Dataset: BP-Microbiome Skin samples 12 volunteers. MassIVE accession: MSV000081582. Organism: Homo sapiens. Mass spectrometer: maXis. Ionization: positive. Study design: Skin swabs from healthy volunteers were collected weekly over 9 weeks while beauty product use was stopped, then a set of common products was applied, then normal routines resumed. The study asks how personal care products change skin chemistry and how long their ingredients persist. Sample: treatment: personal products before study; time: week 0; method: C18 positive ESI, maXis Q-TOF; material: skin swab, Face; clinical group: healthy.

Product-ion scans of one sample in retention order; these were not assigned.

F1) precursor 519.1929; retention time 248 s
#MZ;Int.
519.1917;10000
498.4955;1105
395.9760;1047
360.0639;1019
395.4777;918
226.1009;904
466.1403;889
483.3178;861
278.2118;847
288.0895;832
391.1528;818
352.1188;803
503.2871;803
90.0526;789
369.1435;789
454.9418;789
163.0705;760
498.9927;760
247.1342;732
289.1466;703
332.9955;703
517.3068;703
461.9863;674
219.9526;660
382.1894;660
390.7990;660
245.1630;646
384.9264;646

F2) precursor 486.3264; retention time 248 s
#MZ;Int.
486.3279;10000
103.0769;2751
233.0101;2494
222.9167;1902
89.0592;1876
301.9480;1799
484.2775;1799
302.1692;1569
159.0691;1543
252.1281;1543
435.2936;1543
175.1227;1516
254.0985;1490
155.0680;1362
270.0558;1362
299.8101;1362
251.1883;1311
462.0547;1311
212.0788;1285
191.1044;1260
356.0128;1260
128.9448;1234
172.0974;1234
198.1164;1208
469.2357;1208
295.1198;1182
453.2516;1157
147.1042;1131

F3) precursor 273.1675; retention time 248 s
#MZ;Int.
273.1679;10000
199.1447;5469
189.1041;4766
115.0919;4453
109.0961;4375
127.1161;3594
207.1171;3594
271.1481;3594
263.0423;3516
212.2033;3438
233.1254;3281
167.9732;3203
256.1529;3047
257.2390;2969
213.2036;2812
153.0890;2500
262.0566;1562
189.1352;938

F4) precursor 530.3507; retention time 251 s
#MZ;Int.
530.3571;10000
519.0132;2466
227.1335;2397
403.0011;2397
303.1655;2329
369.0445;2329
249.1019;2295
465.2484;2261
104.0765;2157
528.3259;2020
395.4741;1918
428.2593;1849
407.1702;1815
244.1247;1781
520.0101;1747
103.0726;1713
461.9568;1713
103.0891;1678
163.1087;1644
273.0601;1576
429.2637;1541
384.2094;1506
528.2795;1506
147.1005;1472
269.0410;1472
449.2866;1472
147.0379;1438
337.1587;1438

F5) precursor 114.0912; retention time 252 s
#MZ;Int.
114.0900;10000
113.6337;1517
113.9624;1459
114.0239;1459
114.2937;1012
114.2045;685
114.3872;536
114.3128;506

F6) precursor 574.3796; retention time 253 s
#MZ;Int.
574.3835;10000
237.0576;3245
103.0769;2756
133.0860;2756
183.0959;2756
191.1309;2710
397.1601;2578
109.1025;2444
386.7074;2444
240.7324;2267
363.0089;2267
495.7126;2222
104.9015;2178
444.6845;2178
378.1471;2134
463.2054;2134
175.1124;2045
117.0916;1866
177.0089;1866
359.8456;1866
503.0202;1866
517.1570;1866
568.2008;1866
229.1152;1823
251.0721;1823
199.1421;1777
379.2342;1777
566.2076;1689

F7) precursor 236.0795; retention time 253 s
#MZ;Int.
236.0777;10000
173.0769;2112
155.0699;1990
181.0679;1292
145.0176;1239
163.0275;1135
150.0568;1099
156.0699;1082
211.0610;1082
170.0591;1064
214.0871;995
166.0774;977
206.0402;908
229.0731;873
101.0586;837
172.9854;837
194.9674;820
159.0668;786
219.1399;698
163.1062;681
178.0976;576
203.2391;349
160.8670;279
156.0128;157

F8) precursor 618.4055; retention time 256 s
#MZ;Int.
618.3976;10000
381.0827;5000
406.9734;4526
388.9699;4121
323.0586;3853
237.0972;3784
290.9342;3784
393.9651;3647
414.9972;3647
103.0749;3582
331.0793;3582
167.0682;3513
249.0662;3379
327.0548;3176
351.1236;3176
252.1881;3108
563.3536;3108
574.9777;3108
172.0922;3040
299.1497;3040
546.9695;2974
210.0514;2905
341.1122;2905
541.1086;2905
197.1551;2837
348.9255;2771
502.1774;2771
509.0388;2771

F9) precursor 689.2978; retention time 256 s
#MZ;Int.
689.2981;10000
527.6811;2150
648.2678;1980
313.1034;1946
326.1712;1946
563.6417;1946
631.1279;1877
687.4049;1877
630.4388;1775
561.2372;1707
149.0964;1672
405.2149;1672
380.9781;1638
471.1887;1604
258.1774;1536
345.1557;1467
389.1897;1467
446.2410;1433
396.0316;1399
559.1623;1399
607.2611;1399
615.4154;1399
441.1241;1365
477.2537;1365
672.9041;1365
573.1204;1331
605.8608;1331
546.3702;1296

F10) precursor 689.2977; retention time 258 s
#MZ;Int.
689.2962;10000
435.0951;3208
339.1365;3113
175.0361;2783
375.2188;2783
161.0158;2642
319.9933;2642
387.2080;2595
280.1819;2500
312.7906;2406
229.1363;2358
627.8065;2311
405.1911;2264
400.2086;2217
89.0218;2170
550.2620;2170
281.0677;2123
529.2534;2123
177.0830;2075
503.1495;2075
679.8737;2075
237.0546;2029
391.2004;2029
459.2606;2029
309.2217;1981
653.3954;1981
253.1395;1934
357.0980;1934

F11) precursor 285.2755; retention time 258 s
#MZ;Int.
285.2770;10000
95.0166;5557
149.1329;5557
215.1793;5044
209.1795;4187
246.0606;4187
249.1794;3760
227.9462;3674
267.1370;3674
137.0739;3503
256.1214;3076
238.2160;2991
269.1781;2991
215.7512;513

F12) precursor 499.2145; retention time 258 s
#MZ;Int.
499.2135;10000
483.2616;2150
287.1695;2050
240.2238;1725
121.1060;1700
365.9616;1625
138.1279;1600
275.9520;1575
236.0761;1550
311.1964;1550
275.1798;1475
463.2440;1425
496.9349;1425
497.2053;1425
281.1677;1400
329.1004;1400
443.1851;1400
129.0962;1375
483.0868;1375
261.0378;1350
366.2088;1324
469.2061;1300
107.0832;1200
254.0925;1200
168.0997;1150
454.9381;1150
211.0901;1025
363.1869;1025

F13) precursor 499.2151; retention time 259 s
#MZ;Int.
499.2130;10000
420.2751;1406
254.0957;1312
462.3290;1273
248.1764;1198
250.8203;1198
241.0997;1179
496.3017;1160
353.0302;1122
186.0696;1083
267.1501;1027
311.1755;1027
479.6588;1027
294.8574;1008
314.9920;989
268.1177;931
330.9749;931
235.2096;894
338.1818;894
354.1853;894
497.2454;894
438.0943;875
210.8881;856
332.9924;837
321.2037;817
496.2397;817
314.8720;798
474.5178;798

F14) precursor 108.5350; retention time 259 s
#MZ;Int.
98.5110;10000
89.5046;6094
97.0250;3184
98.6077;3091
88.5068;2456
90.5533;1909

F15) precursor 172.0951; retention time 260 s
#MZ;Int.
160.0688;10000
113.9391;8157
135.0011;8000
87.0429;7386
148.9752;5539
155.1054;3077

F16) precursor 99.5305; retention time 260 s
#MZ;Int.
97.0225;10000
96.0114;5146
88.0219;4485
96.9408;4265
79.0170;2133

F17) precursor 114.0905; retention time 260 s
#MZ;Int.
114.0907;10000
94.1254;1087

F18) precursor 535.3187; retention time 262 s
#MZ;Int.
419.2362;10000
535.3149;7266
535.3260;6494
191.1034;5981
334.2122;5557
475.0459;4956
415.1231;4871
277.1751;4785
490.1293;4614
238.9252;4529
135.0010;4443
207.1374;4443
370.0840;4443
390.3515;4358
293.1358;4102
410.0515;4016
449.1013;4016
472.7652;4016
518.9454;4016
533.2239;4016
533.3130;3931
247.9382;3845
428.1689;3845
330.1217;3760
435.2816;3760
515.1302;3760
215.1617;3674
365.9311;3674

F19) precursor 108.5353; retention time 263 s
#MZ;Int.
90.9471;10000
106.0714;4961
98.5100;4487

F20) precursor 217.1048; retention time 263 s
#MZ;Int.
217.1015;10000
129.0510;4551
158.1579;4551
125.0936;4482
189.1162;4346
181.1133;4138
199.1364;3999
107.0914;3931
135.0402;3447
155.0704;3447
93.0675;3379
135.0564;3379
153.0866;3379
111.0421;3171
129.1323;3103
201.0909;3103
82.9415;2966
183.1335;2827
111.1133;2759
201.1472;2551
176.9533;2207
201.0655;2207
200.1251;690
83.9112;414

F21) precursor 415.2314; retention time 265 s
#MZ;Int.
415.2263;10000
321.9163;5073
306.2155;4558
397.2747;4485
125.0936;4338
329.0533;4338
189.1094;4265
276.1038;3896
277.1022;3823
332.1836;3823
300.1305;3677
255.0756;3530
372.2248;3457
406.2440;3381
209.0443;3162
228.1382;3162
279.0614;3162
390.1393;3015
357.0377;2942
264.9320;2869
309.0782;2869
171.0611;2720
289.1839;2720
413.2449;2720
316.0510;2646
295.2087;2573
397.2470;2573
199.0690;2206

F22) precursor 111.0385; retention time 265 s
#MZ;Int.
87.0011;10000
97.0258;9707
99.0126;9561

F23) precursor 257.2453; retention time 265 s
#MZ;Int.
236.0974;10000
161.0990;6055
215.0042;4863
137.0924;4771
236.1921;4587
245.0667;4587
217.0671;4495
217.1344;4312
211.0900;3579
245.0947;3486
234.9594;3394
239.1188;3027
254.0162;2294
246.1041;1926
196.9905;1467

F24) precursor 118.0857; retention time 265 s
#MZ;Int.
118.0858;10000
100.9946;1770

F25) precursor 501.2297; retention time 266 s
#MZ;Int.
501.2300;10000
140.0643;325
87.0428;310
239.1525;305
341.9425;305
498.9883;305
259.1300;275
311.2346;275
435.1983;265
473.2534;265
145.0486;260
369.1359;260
294.8262;255
237.7864;250
258.1038;245
300.1682;245
473.1842;245
494.1730;245
172.0922;235
357.2404;235
316.1674;225
468.2587;225
267.1529;220
289.2108;220
127.1004;215
293.0675;215
309.2039;210
394.8652;210

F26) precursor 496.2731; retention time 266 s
#MZ;Int.
263.1420;10000
479.2556;9438
201.1074;9062
217.1057;8623
228.1321;6064
111.0451;4624
446.4339;4375
341.2480;4250
155.0666;4062
183.0527;4062
476.3245;4062
157.0792;3750
176.0921;3625
337.1115;3625
480.2460;3625
426.2620;3562
261.1286;3438
450.2559;3374
129.0871;3313
268.0895;3188
279.1576;3188
335.2375;3188
373.2224;3188
370.2061;3125
491.2650;3125
129.0508;3062
155.0903;3000
158.0853;3000

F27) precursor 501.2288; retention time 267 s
#MZ;Int.
501.2291;10000
199.1195;891
295.1541;771
199.0999;731
150.0689;718
442.1935;705
177.1146;692
229.1181;678
473.2103;678
99.0423;665
176.0737;665
273.9970;665
426.3853;665
499.2093;652
162.0668;638
222.9020;638
217.1403;625
220.9770;625
313.2159;625
481.0132;612
499.2381;585
212.0934;572
359.2498;572
217.0114;532
303.1342;532
388.1980;532
466.2993;518
351.2205;505

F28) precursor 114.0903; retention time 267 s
#MZ;Int.
114.0896;10000
104.0480;1440
79.0505;925

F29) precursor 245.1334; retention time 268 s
#MZ;Int.
87.0447;10000
203.1313;4893
211.0120;3689
157.1196;3618
202.9556;3545
198.9905;3333
217.1286;2979
182.9747;2411
159.9706;1348
191.1665;1205

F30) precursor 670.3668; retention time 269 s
#MZ;Int.
670.3611;10000
653.3223;5752
454.1623;4641
425.2654;4248
133.0850;4053
291.1107;4053
327.2204;3857
217.1403;3792
498.9308;3792
261.1292;3726
667.3770;3726
253.0698;3594
176.1001;3464
173.0768;3398
455.0990;3398
89.0593;3005
175.1017;2942
368.1780;2942
209.1133;2810
458.2555;2810
587.2216;2744
195.0784;2681
258.9573;2681
376.1741;2681
509.9005;2681
571.1660;2681
331.9373;2615
365.1556;2615
